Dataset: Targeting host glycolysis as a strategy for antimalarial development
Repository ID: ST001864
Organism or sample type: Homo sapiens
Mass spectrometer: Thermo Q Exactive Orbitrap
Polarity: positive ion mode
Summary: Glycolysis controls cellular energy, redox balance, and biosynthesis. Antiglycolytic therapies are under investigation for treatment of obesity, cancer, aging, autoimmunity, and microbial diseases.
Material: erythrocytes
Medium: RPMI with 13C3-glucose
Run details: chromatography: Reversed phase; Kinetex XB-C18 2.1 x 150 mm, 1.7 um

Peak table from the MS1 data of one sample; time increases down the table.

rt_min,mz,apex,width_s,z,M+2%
1.76,177.992,1.3e5,3,-,-
1.76,161.961,1.2e5,9,-,-
1.76,231.987,1.2e5,3,-,-
1.76,113.009,1.2e5,7,-,-
1.76,146.997,1.1e5,6,-,-
1.76,193.002,9.1e4,6,-,-
1.77,202.988,1.8e5,13,-,-
1.77,119.018,1.5e5,6,-,-
1.77,229.155,1.3e5,15,-,-
1.77,188.023,9.7e4,9,-,-
1.77,363.253,8.9e4,6,-,-
1.77,275.958,4.9e4,6,-,-
1.77,200.952,4.4e4,3,-,-
1.78,241.155,1.9e5,26,-,-
1.78,187.985,1.7e5,8,-,-
1.78,664.116,1.6e5,9,-,-
1.78,115.029,1.5e5,4,-,-
1.78,278.081,1.4e5,5,-,-
1.78,170.013,1.1e5,6,-,-
1.78,129.952,9.3e4,4,-,-
1.78,131.086,4.1e4,4,-,-
1.79,166.070,8.7e4,4,-,-
1.80,151.076,7.2e4,9,-,-
1.81,128.082,9.2e4,18,-,-
1.81,207.159,8.1e4,13,-,-
1.82,98.513,2.9e5,11,-,-
1.82,120.528,1.8e5,4,-,-
1.82,76.999,9.7e4,17,-,-
1.82,419.315,9.1e4,15,-,-
1.82,119.004,7.1e4,5,-,-
1.82,116.978,4.7e4,8,-,-
1.82,118.050,4.4e4,6,-,-
1.83,332.562,2.9e5,7,-,-
1.83,118.006,1.4e5,24,-,-
1.83,197.945,1.2e5,6,-,-
1.83,91.505,1.1e5,50,-,-
1.83,144.982,1.0e5,64,-,-
1.83,98.014,9.9e4,58,-,-
1.83,156.102,9.0e4,9,-,-
1.83,195.994,8.9e4,3,-,-
